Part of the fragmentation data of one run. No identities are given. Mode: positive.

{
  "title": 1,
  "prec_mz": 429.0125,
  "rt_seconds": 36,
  "mass_to_charge": [331.035, 368.982, 429.010, 429.019],
  "relInt": [0.174, 0.085, 1.000, 0.392]
}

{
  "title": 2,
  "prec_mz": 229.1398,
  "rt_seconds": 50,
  "mass_to_charge": [59.062, 129.128, 145.023, 197.118, 229.137, 229.141],
  "relInt": [0.038, 0.038, 0.038, 0.075, 1.000, 0.654]
}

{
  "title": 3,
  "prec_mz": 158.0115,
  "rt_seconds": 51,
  "mass_to_charge": [54.986, 98.887, 98.975, 98.978, 139.998, 140.002, 144.950, 158.011],
  "relInt": [0.034, 0.036, 1.000, 0.553, 0.070, 0.053, 0.034, 0.934]
}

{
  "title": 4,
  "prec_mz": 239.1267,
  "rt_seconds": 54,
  "mass_to_charge": [84.081, 89.064, 105.032, 133.085, 153.126, 163.068, 163.074, 163.083, 177.116, 180.976, 197.100, 239.126],
  "relInt": [0.124, 0.124, 0.124, 0.204, 0.084, 0.452, 0.992, 0.328, 0.080, 0.080, 0.124, 1.000]
}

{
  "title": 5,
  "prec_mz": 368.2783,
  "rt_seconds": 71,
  "mass_to_charge": [59.062, 85.037, 217.141, 220.930, 222.896, 239.128, 255.206, 269.176, 351.202, 351.234, 368.277, 368.282],
  "relInt": [0.049, 0.049, 0.098, 0.049, 0.049, 0.049, 0.049, 0.049, 0.098, 0.152, 1.000, 0.603]
}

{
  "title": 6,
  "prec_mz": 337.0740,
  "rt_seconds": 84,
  "mass_to_charge": [59.062, 279.099, 337.073, 337.078],
  "relInt": [0.278, 0.078, 0.682, 1.000]
}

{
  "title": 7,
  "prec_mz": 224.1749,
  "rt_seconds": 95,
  "mass_to_charge": [62.991, 146.917, 150.026, 164.116, 165.049, 182.101, 207.158, 224.175],
  "relInt": [0.179, 0.179, 0.268, 0.179, 0.179, 0.179, 0.464, 1.000]
}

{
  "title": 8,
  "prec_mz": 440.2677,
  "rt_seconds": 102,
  "mass_to_charge": [113.131, 172.112, 180.980, 198.987, 311.112, 311.124, 423.220, 423.228, 423.234, 423.254, 440.267, 440.273],
  "relInt": [0.142, 0.069, 0.142, 0.142, 0.319, 0.142, 0.142, 0.177, 0.247, 0.142, 1.000, 0.569]
}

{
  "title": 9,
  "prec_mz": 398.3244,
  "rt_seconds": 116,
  "mass_to_charge": [59.065, 340.252, 381.367, 396.769, 398.324, 398.330],
  "relInt": [0.057, 0.115, 0.029, 0.029, 1.000, 0.615]
}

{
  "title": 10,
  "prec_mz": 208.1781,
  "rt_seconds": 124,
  "mass_to_charge": [124.085, 166.128, 166.135, 191.134, 208.179],
  "relInt": [0.108, 0.216, 0.216, 0.162, 1.000]
}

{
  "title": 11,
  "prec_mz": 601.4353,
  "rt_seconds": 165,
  "mass_to_charge": [519.324, 541.304, 583.427, 592.915, 601.433, 601.440],
  "relInt": [0.103, 0.103, 0.103, 0.103, 0.680, 1.000]
}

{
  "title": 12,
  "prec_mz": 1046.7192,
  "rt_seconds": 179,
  "mass_to_charge": [56.926, 1046.709, 1046.727],
  "relInt": [0.043, 0.862, 1.000]
}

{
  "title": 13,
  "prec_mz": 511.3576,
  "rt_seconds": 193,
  "mass_to_charge": [59.064, 406.197, 410.157, 410.231, 423.247, 451.249, 453.346, 511.363],
  "relInt": [0.031, 0.031, 0.031, 0.031, 0.031, 0.031, 0.062, 1.000]
}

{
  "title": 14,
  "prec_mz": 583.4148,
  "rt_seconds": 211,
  "mass_to_charge": [377.237, 473.338, 565.388, 565.395, 565.412, 566.457, 573.287, 574.864, 575.312, 581.591, 583.409, 583.419],
  "relInt": [0.081, 0.081, 0.040, 0.125, 0.081, 0.040, 0.040, 0.040, 0.040, 0.040, 1.000, 0.453]
}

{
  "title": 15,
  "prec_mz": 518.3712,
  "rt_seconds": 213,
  "mass_to_charge": [159.059, 159.064, 381.285, 381.296, 381.304, 441.304, 441.318, 518.367, 518.374],
  "relInt": [0.103, 0.526, 0.160, 0.263, 0.160, 0.103, 0.263, 1.000, 0.577]
}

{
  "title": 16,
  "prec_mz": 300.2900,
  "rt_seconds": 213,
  "mass_to_charge": [89.064, 133.083, 240.991, 283.166, 283.171, 283.176, 283.181, 283.266, 300.286],
  "relInt": [0.098, 0.152, 0.098, 0.500, 0.701, 1.000, 0.549, 0.098, 0.299]
}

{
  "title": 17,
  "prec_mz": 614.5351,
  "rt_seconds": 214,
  "mass_to_charge": [281.244, 281.249, 299.254, 317.261, 317.269, 317.282, 597.492, 597.523, 614.534],
  "relInt": [0.497, 0.713, 0.356, 0.783, 1.000, 0.427, 0.427, 0.356, 0.643]
}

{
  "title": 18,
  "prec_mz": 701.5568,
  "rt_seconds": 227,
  "mass_to_charge": [336.938, 684.390, 701.547, 701.562],
  "relInt": [0.046, 0.093, 1.000, 0.713]
}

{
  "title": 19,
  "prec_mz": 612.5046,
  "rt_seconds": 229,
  "mass_to_charge": [279.224, 315.252, 577.476, 595.477, 612.498, 612.505],
  "relInt": [0.103, 0.263, 0.160, 0.263, 1.000, 1.000]
}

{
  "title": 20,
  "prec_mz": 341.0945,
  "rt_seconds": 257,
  "mass_to_charge": [59.064, 280.921, 296.873, 341.094],
  "relInt": [0.040, 0.063, 0.040, 1.000]
}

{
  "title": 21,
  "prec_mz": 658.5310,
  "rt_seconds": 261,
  "mass_to_charge": [59.062, 413.272, 583.241, 595.790, 598.897, 599.126, 599.299, 614.835, 615.444, 658.525, 658.536],
  "relInt": [0.069, 0.069, 0.069, 0.069, 0.069, 0.069, 0.069, 0.069, 0.069, 1.000, 0.778]
}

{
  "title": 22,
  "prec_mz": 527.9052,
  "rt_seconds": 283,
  "mass_to_charge": [519.368, 519.397, 519.407, 519.880, 527.900],
  "relInt": [0.106, 0.281, 0.106, 0.106, 1.000]
}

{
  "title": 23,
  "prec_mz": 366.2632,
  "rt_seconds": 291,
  "mass_to_charge": [88.112, 349.290, 366.259, 366.265],
  "relInt": [0.862, 0.182, 1.000, 0.547]
}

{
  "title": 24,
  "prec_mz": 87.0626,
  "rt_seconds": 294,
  "mass_to_charge": [59.049, 59.057, 59.068, 59.083, 69.073, 69.078, 70.032, 87.061],
  "relInt": [0.056, 0.056, 0.056, 0.056, 0.056, 0.056, 0.056, 1.000]
}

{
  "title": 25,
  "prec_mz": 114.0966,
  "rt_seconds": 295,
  "mass_to_charge": [55.022, 68.013, 69.071, 79.050, 79.056, 86.067, 96.077, 96.088, 97.064, 97.074, 114.097],
  "relInt": [0.161, 0.161, 0.323, 0.161, 0.161, 0.161, 0.161, 0.161, 0.161, 0.323, 1.000]
}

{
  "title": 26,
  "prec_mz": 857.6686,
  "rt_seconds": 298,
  "mass_to_charge": [587.703, 650.775, 747.868, 753.796, 760.323, 761.472, 764.294, 766.060, 766.815, 770.031, 786.110, 795.455, 795.922, 798.063, 857.667, 857.679],
  "relInt": [0.054, 0.054, 0.054, 0.054, 0.054, 0.054, 0.054, 0.054, 0.054, 0.054, 0.054, 0.054, 0.054, 0.054, 1.000, 0.780]
}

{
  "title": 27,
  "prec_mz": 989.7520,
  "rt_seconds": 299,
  "mass_to_charge": [608.437, 737.742, 769.981, 801.801, 816.627, 820.702, 867.964, 868.843, 877.949, 884.610, 885.707, 989.748],
  "relInt": [0.060, 0.060, 0.060, 0.060, 0.060, 0.060, 0.060, 0.060, 0.060, 0.060, 0.060, 1.000]
}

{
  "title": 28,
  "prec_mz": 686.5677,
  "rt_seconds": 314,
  "mass_to_charge": [128.148, 391.290, 686.570],
  "relInt": [0.061, 0.121, 1.000]
}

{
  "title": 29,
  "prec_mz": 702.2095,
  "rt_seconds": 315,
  "mass_to_charge": [355.071, 371.091, 371.110, 445.111, 445.120, 445.126, 667.181, 702.208, 702.219],
  "relInt": [0.116, 0.153, 0.153, 0.153, 0.153, 0.190, 0.116, 1.000, 0.806]
}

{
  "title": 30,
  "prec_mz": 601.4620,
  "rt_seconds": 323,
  "mass_to_charge": [99.123, 592.932, 596.491, 599.653, 601.457, 601.464],
  "relInt": [0.051, 0.102, 0.102, 0.107, 0.842, 1.000]
}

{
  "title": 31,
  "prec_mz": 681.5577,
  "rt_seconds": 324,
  "mass_to_charge": [681.464, 681.471, 681.482, 681.493, 681.501, 681.526, 681.538, 681.549, 681.556, 681.567, 681.578, 681.984, 682.002, 682.010, 682.025],
  "relInt": [0.188, 0.188, 0.454, 0.528, 1.000, 0.384, 0.306, 0.376, 0.376, 0.716, 0.302, 0.188, 0.225, 0.302, 0.151]
}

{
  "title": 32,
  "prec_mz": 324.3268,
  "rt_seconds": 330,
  "mass_to_charge": [205.086, 279.158, 279.167, 282.185, 307.243, 324.327],
  "relInt": [0.039, 0.119, 0.080, 0.039, 0.039, 1.000]
}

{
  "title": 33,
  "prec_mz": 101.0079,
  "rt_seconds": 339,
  "mass_to_charge": [55.058, 55.066, 56.992, 58.068, 58.891, 58.909, 59.052, 59.062, 59.071, 60.047, 71.065, 82.992, 86.093],
  "relInt": [0.196, 0.196, 0.196, 0.196, 0.196, 0.196, 0.196, 1.000, 0.196, 0.392, 0.196, 0.196, 0.196]
}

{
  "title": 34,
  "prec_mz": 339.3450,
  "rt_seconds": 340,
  "mass_to_charge": [59.061, 304.298, 322.312, 339.341, 339.349],
  "relInt": [0.039, 0.078, 0.161, 1.000, 0.722]
}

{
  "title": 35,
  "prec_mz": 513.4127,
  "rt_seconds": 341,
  "mass_to_charge": [59.066, 389.830, 392.753, 397.232, 408.856, 428.788, 504.885, 513.410, 513.416],
  "relInt": [0.040, 0.040, 0.040, 0.040, 0.040, 0.040, 0.081, 1.000, 0.704]
}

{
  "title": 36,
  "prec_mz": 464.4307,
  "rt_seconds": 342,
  "mass_to_charge": [74.097, 447.098, 447.131, 447.388, 447.397, 447.412, 464.426, 464.432],
  "relInt": [0.160, 0.160, 0.314, 0.263, 1.000, 0.526, 0.423, 0.737]
}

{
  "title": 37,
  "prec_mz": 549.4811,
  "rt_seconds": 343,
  "mass_to_charge": [540.890, 549.484],
  "relInt": [0.281, 1.000]
}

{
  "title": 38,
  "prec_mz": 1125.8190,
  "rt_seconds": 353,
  "mass_to_charge": [872.262, 926.617, 933.947, 958.747, 960.218, 970.644, 983.288, 1002.601, 1019.705, 1020.937, 1029.460, 1035.539, 1035.866, 1063.699, 1064.045, 1064.773, 1125.812, 1125.821],
  "relInt": [0.054, 0.054, 0.054, 0.054, 0.054, 0.054, 0.054, 0.054, 0.054, 0.054, 0.054, 0.054, 0.054, 0.054, 0.108, 0.054, 1.000, 0.893]
}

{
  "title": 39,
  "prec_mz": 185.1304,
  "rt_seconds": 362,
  "mass_to_charge": [59.068, 84.080, 84.086, 126.089, 144.051, 170.103],
  "relInt": [0.323, 1.000, 0.645, 0.645, 0.645, 0.645]
}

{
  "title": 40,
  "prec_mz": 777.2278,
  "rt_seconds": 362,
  "mass_to_charge": [298.068, 372.107, 504.111, 742.178, 777.217, 777.224, 777.232],
  "relInt": [0.054, 0.109, 0.109, 0.109, 0.386, 1.000, 0.832]
}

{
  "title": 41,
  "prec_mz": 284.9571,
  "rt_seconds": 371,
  "mass_to_charge": [160.971, 222.967, 284.957],
  "relInt": [0.270, 0.378, 1.000]
}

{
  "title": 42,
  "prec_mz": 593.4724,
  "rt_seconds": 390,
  "mass_to_charge": [59.072, 584.926, 591.591, 593.469, 593.476],
  "relInt": [0.044, 0.136, 0.088, 0.912, 1.000]
}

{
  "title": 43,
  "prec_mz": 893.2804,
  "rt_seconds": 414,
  "mass_to_charge": [59.066, 893.276],
  "relInt": [0.059, 1.000]
}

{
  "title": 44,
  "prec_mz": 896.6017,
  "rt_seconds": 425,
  "mass_to_charge": [184.064, 770.895, 772.795, 866.213, 866.816, 875.172, 893.791, 896.593, 896.606],
  "relInt": [0.061, 0.061, 0.061, 0.061, 0.061, 0.061, 0.061, 0.697, 1.000]
}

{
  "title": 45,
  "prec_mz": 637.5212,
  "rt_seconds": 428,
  "mass_to_charge": [637.286, 637.436, 637.450, 637.457, 637.472, 637.482, 637.497, 637.514, 637.521, 637.529, 637.543, 637.557, 637.950, 637.960],
  "relInt": [0.168, 0.168, 0.277, 0.446, 0.609, 0.386, 0.386, 1.000, 0.500, 0.386, 0.168, 0.168, 0.223, 0.332]
}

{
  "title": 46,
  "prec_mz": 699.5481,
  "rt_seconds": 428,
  "mass_to_charge": [59.060, 59.067, 538.365, 563.796, 624.164, 699.546],
  "relInt": [0.051, 0.051, 0.051, 0.051, 0.051, 1.000]
}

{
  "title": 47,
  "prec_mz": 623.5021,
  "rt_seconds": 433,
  "mass_to_charge": [59.065, 623.494, 623.501],
  "relInt": [0.049, 1.000, 0.652]
}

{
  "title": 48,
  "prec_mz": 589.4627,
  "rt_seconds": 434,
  "mass_to_charge": [58.896, 59.064, 483.838, 485.984, 505.040, 506.285, 531.330, 545.760, 589.455, 589.468],
  "relInt": [0.051, 0.157, 0.051, 0.051, 0.051, 0.051, 0.101, 0.051, 0.884, 1.000]
}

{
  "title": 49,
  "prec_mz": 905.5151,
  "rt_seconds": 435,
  "mass_to_charge": [845.825, 905.504, 905.517, 905.525],
  "relInt": [0.113, 0.887, 1.000, 0.944]
}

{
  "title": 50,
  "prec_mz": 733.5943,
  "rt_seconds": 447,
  "mass_to_charge": [673.427, 673.793, 675.503, 675.518, 675.529, 675.540, 675.551, 675.558, 733.590, 733.602],
  "relInt": [0.080, 0.054, 0.160, 0.377, 0.754, 1.000, 0.540, 0.568, 0.346, 0.475]
}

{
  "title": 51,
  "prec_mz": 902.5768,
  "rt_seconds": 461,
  "mass_to_charge": [625.501, 625.523, 625.533, 885.507, 885.528, 885.537, 885.545, 885.566, 902.570, 902.583],
  "relInt": [0.504, 0.447, 0.357, 0.205, 0.294, 0.354, 0.323, 0.323, 1.000, 0.700]
}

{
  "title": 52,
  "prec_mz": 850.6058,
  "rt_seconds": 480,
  "mass_to_charge": [573.574, 788.831, 792.530, 792.537, 792.545, 792.553, 792.573, 833.575, 850.594, 850.610],
  "relInt": [0.142, 0.096, 0.798, 0.564, 0.656, 0.661, 0.381, 0.142, 1.000, 0.954]
}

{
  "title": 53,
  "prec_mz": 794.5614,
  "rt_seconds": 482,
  "mass_to_charge": [184.068, 794.555, 794.567],
  "relInt": [0.023, 1.000, 0.851]
}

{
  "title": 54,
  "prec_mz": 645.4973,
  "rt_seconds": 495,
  "mass_to_charge": [59.059, 586.439, 643.496, 645.494, 645.504],
  "relInt": [0.056, 0.056, 0.087, 1.000, 0.650]
}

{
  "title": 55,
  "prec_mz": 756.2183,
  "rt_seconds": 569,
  "mass_to_charge": [184.070, 601.285, 615.518, 696.149, 705.492, 715.325, 739.499, 739.576, 740.513, 740.552],
  "relInt": [0.500, 0.500, 0.500, 0.500, 0.500, 0.500, 0.500, 0.500, 1.000, 1.000]
}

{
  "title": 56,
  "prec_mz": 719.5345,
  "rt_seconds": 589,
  "mass_to_charge": [184.064, 185.063, 185.078, 576.512, 577.507, 578.505, 719.531, 719.542],
  "relInt": [0.065, 0.129, 0.129, 0.065, 0.065, 0.129, 0.729, 1.000]
}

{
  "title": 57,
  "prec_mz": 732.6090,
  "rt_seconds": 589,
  "mass_to_charge": [184.068, 184.074, 503.330, 518.280, 732.601],
  "relInt": [0.196, 0.196, 0.098, 0.098, 1.000]
}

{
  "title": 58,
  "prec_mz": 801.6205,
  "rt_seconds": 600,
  "mass_to_charge": [184.072, 743.535, 784.566, 784.613, 799.073, 801.619, 801.631],
  "relInt": [0.069, 0.215, 0.139, 0.139, 0.139, 0.930, 1.000]
}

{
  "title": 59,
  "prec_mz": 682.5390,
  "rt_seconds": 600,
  "mass_to_charge": [95.081, 227.177, 337.262, 337.272, 337.277, 385.270, 647.485, 665.524, 682.533],
  "relInt": [0.051, 0.102, 0.157, 0.416, 0.157, 0.102, 0.102, 0.157, 1.000]
}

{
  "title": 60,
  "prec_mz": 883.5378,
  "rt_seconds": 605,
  "mass_to_charge": [700.411, 797.566, 883.531, 883.544],
  "relInt": [0.044, 0.088, 1.000, 0.678]
}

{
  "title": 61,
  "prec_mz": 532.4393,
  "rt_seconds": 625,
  "mass_to_charge": [161.023, 329.207, 329.217, 329.222, 515.308, 515.382, 515.388, 515.401, 515.411, 515.417, 515.433, 532.444],
  "relInt": [0.097, 0.199, 0.248, 0.151, 0.102, 0.151, 0.350, 1.000, 0.957, 0.903, 0.500, 0.447]
}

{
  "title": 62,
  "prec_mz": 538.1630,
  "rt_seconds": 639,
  "mass_to_charge": [281.047, 505.097, 520.502, 521.140, 538.156, 538.162],
  "relInt": [0.093, 0.145, 0.145, 0.192, 1.000, 0.953]
}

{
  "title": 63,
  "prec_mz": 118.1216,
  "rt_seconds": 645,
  "mass_to_charge": [58.066, 59.075, 72.084, 76.042, 76.078, 86.096, 86.098, 86.101, 101.125, 118.118, 118.121, 118.124],
  "relInt": [0.110, 0.110, 0.110, 0.055, 0.110, 0.337, 0.226, 0.171, 0.110, 0.630, 0.801, 1.000]
}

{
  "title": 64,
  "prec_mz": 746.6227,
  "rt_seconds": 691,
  "mass_to_charge": [605.549, 746.615, 746.623, 746.630],
  "relInt": [0.230, 0.852, 1.000, 0.985]
}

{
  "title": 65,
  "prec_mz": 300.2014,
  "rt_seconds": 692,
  "mass_to_charge": [89.055, 133.083, 177.112, 195.125, 239.150, 282.299, 283.171, 283.176, 283.183, 300.201],
  "relInt": [0.093, 0.145, 0.093, 0.093, 0.093, 0.093, 1.000, 0.907, 0.575, 0.622]
}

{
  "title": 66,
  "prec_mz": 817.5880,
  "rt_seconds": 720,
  "mass_to_charge": [211.844, 800.650, 817.581],
  "relInt": [0.081, 0.161, 1.000]
}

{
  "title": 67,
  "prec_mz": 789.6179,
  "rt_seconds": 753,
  "mass_to_charge": [59.061, 789.609, 789.617],
  "relInt": [0.048, 1.000, 0.697]
}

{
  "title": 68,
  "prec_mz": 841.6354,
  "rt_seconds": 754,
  "mass_to_charge": [420.195, 768.285, 779.388, 779.719, 841.635, 841.648],
  "relInt": [0.052, 0.052, 0.052, 0.052, 1.000, 0.423]
}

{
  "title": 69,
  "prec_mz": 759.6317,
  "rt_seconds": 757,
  "mass_to_charge": [184.070, 759.631, 759.639],
  "relInt": [0.054, 1.000, 0.609]
}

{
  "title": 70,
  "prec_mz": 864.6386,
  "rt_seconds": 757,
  "mass_to_charge": [864.264, 864.505, 864.513, 864.526, 864.596, 864.605, 864.642, 864.650, 864.663, 864.671, 864.684, 864.704, 864.866, 865.004, 865.082],
  "relInt": [0.065, 0.101, 0.101, 0.167, 0.101, 0.134, 0.588, 1.000, 0.618, 0.379, 0.242, 0.134, 0.033, 0.033, 0.033]
}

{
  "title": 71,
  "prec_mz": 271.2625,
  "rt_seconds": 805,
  "mass_to_charge": [57.076, 59.072, 71.091, 159.137, 229.160, 271.262, 271.266],
  "relInt": [0.052, 0.052, 0.103, 0.052, 0.103, 1.000, 0.737]
}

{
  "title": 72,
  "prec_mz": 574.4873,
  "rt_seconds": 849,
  "mass_to_charge": [58.887, 59.060, 59.064, 279.154, 335.224, 367.128, 385.313, 462.304, 473.474, 489.305, 492.275, 510.973, 574.479, 574.486, 574.493],
  "relInt": [0.069, 0.138, 0.214, 0.138, 0.069, 0.069, 0.069, 0.069, 0.069, 0.069, 0.069, 0.069, 1.000, 0.566, 0.421]
}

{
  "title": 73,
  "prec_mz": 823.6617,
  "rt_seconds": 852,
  "mass_to_charge": [810.635, 810.651, 811.653, 823.656, 823.668],
  "relInt": [0.181, 0.137, 0.225, 1.000, 0.590]
}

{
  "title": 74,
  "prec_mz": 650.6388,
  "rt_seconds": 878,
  "mass_to_charge": [263.253, 614.614, 630.605, 630.668, 632.593, 632.600, 632.607, 632.625, 632.646, 632.661, 650.630, 650.644],
  "relInt": [0.081, 0.081, 0.081, 0.085, 0.125, 0.331, 0.584, 1.000, 0.210, 0.125, 0.746, 0.879]
}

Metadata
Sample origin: Homo sapiens
Preparation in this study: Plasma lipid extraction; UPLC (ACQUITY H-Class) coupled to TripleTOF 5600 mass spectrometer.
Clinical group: healthy control
Material: plasma
Title: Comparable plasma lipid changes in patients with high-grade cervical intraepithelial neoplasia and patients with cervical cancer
